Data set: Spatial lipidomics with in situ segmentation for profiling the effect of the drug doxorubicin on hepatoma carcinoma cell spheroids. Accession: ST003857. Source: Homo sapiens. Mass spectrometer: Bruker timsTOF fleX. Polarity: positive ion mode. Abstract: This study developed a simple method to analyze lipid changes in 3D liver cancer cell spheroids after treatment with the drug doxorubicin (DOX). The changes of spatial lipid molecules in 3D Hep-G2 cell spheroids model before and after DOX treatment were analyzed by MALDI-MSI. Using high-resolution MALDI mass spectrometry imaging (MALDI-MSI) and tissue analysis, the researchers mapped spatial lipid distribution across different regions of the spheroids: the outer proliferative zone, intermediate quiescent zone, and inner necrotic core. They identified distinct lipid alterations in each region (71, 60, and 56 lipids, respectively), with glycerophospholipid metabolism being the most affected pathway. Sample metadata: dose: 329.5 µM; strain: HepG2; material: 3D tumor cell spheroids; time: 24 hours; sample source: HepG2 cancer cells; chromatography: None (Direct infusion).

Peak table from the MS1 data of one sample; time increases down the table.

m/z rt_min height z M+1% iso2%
184.070 4.42 2.2e4 - - -
760.575 4.42 1.0e4 1 45 12
758.560 4.42 8.0e3 1 44 -
732.544 4.42 1.1e4 1 44 20
361.967 4.42 7.5e3 1 36 -
760.575 4.43 7.4e3 1 48 -
732.544 4.43 5.6e3 1 45 -
361.967 4.43 5.5e3 - - -
786.591 4.43 4.3e3 - - -
367.105 4.43 4.8e3 - - -
395.111 4.43 7.6e3 1 17 -
261.084 4.43 4.0e3 1 13 6
184.070 4.46 1.4e4 - - -
760.575 4.46 8.6e3 - - -
732.544 4.46 8.0e3 1 46 -
786.590 4.46 5.7e3 1 47 21
758.560 4.46 5.5e3 1 48 -
273.035 4.46 1.1e4 1 20 -
786.591 4.47 5.0e3 1 50 24
732.544 4.47 7.2e3 1 39 26
760.575 4.48 8.3e3 1 45 13
782.557 4.48 5.0e3 1 47 -
758.559 4.48 5.0e3 1 46 -
395.111 4.49 9.9e3 1 16 -
261.084 4.49 6.4e3 - - -
283.066 4.49 5.2e3 1 11 4
527.152 4.49 5.1e3 1 21 7
203.049 4.49 4.2e3 1 8 -
239.103 4.49 4.6e3 - - -
433.233 4.50 4.1e3 1 39 14
760.575 4.50 1.5e4 1 43 13
732.544 4.50 1.2e4 1 44 24
786.590 4.50 9.9e3 1 54 22
758.560 4.50 7.9e3 1 47 -
361.967 4.50 7.8e3 - - -
433.233 4.51 5.5e3 - - -
239.103 4.51 4.1e3 1 10 -
395.111 4.52 1.0e4 1 13 4
527.152 4.52 9.3e3 1 18 5
501.115 4.52 5.2e3 1 21 -
203.050 4.52 4.8e3 1 6 -
381.074 4.52 4.6e3 1 13 9
261.084 4.52 4.2e3 - - -
361.967 4.53 7.2e3 1 35 8
273.036 4.54 2.2e4 1 16 3
184.070 4.55 2.0e4 1 7 2
760.575 4.55 7.8e3 - - -
732.544 4.55 7.8e3 1 45 21
758.560 4.55 6.0e3 - - -
786.591 4.55 5.7e3 1 56 -
184.070 4.55 1.9e4 - - -
395.111 4.56 6.6e3 1 15 5
760.575 4.57 9.6e3 1 46 -
184.070 4.58 1.5e4 1 6 1
782.557 4.58 4.7e3 - - -
786.591 4.59 6.5e3 1 45 -
758.559 4.59 5.7e3 1 48 -
273.035 4.59 1.2e4 1 15 2
760.575 4.60 8.6e3 1 47 -
732.544 4.60 7.7e3 - - -
758.560 4.60 6.3e3 1 46 -
786.590 4.60 5.6e3 1 54 -
361.967 4.61 4.9e3 1 39 -
395.111 4.62 8.3e3 1 14 -
261.084 4.62 5.7e3 1 12 -
527.151 4.62 4.8e3 1 17 -
239.103 4.62 4.6e3 - - -
283.066 4.62 3.9e3 - - -
786.591 4.63 7.1e3 1 53 23
274.039 4.63 4.6e3 1 11 -
760.575 4.63 1.1e4 1 39 -
732.544 4.63 9.7e3 1 37 -
758.560 4.63 7.1e3 1 44 -
760.575 4.63 1.3e4 1 48 13
732.544 4.63 1.1e4 1 45 23
786.591 4.63 9.0e3 1 48 18
758.560 4.63 8.1e3 1 50 -
433.233 4.63 4.0e3 1 34 -
395.111 4.64 9.7e3 1 14 3
501.115 4.64 4.1e3 1 25 6
261.084 4.64 4.1e3 1 12 -
381.074 4.64 4.2e3 1 19 11
527.151 4.64 7.0e3 1 21 5
203.049 4.64 4.6e3 1 9 -
239.102 4.65 4.5e3 1 10 -
433.233 4.66 4.3e3 - - -
247.085 4.66 4.2e3 1 15 -
361.967 4.67 2.1e4 - - -
344.965 4.67 8.7e3 1 17 -
362.973 4.67 8.5e3 1 23 22
357.973 4.67 8.5e3 1 23 22
375.983 4.67 5.2e3 1 22 7
760.575 4.68 1.3e4 1 40 11
732.544 4.68 1.1e4 1 45 19
786.591 4.68 8.5e3 1 48 24
758.560 4.68 8.4e3 1 50 -
782.558 4.68 4.2e3 1 48 -
261.084 4.69 4.2e3 - - -
365.125 4.69 4.0e3 - - -
760.575 4.71 1.2e4 1 46 13
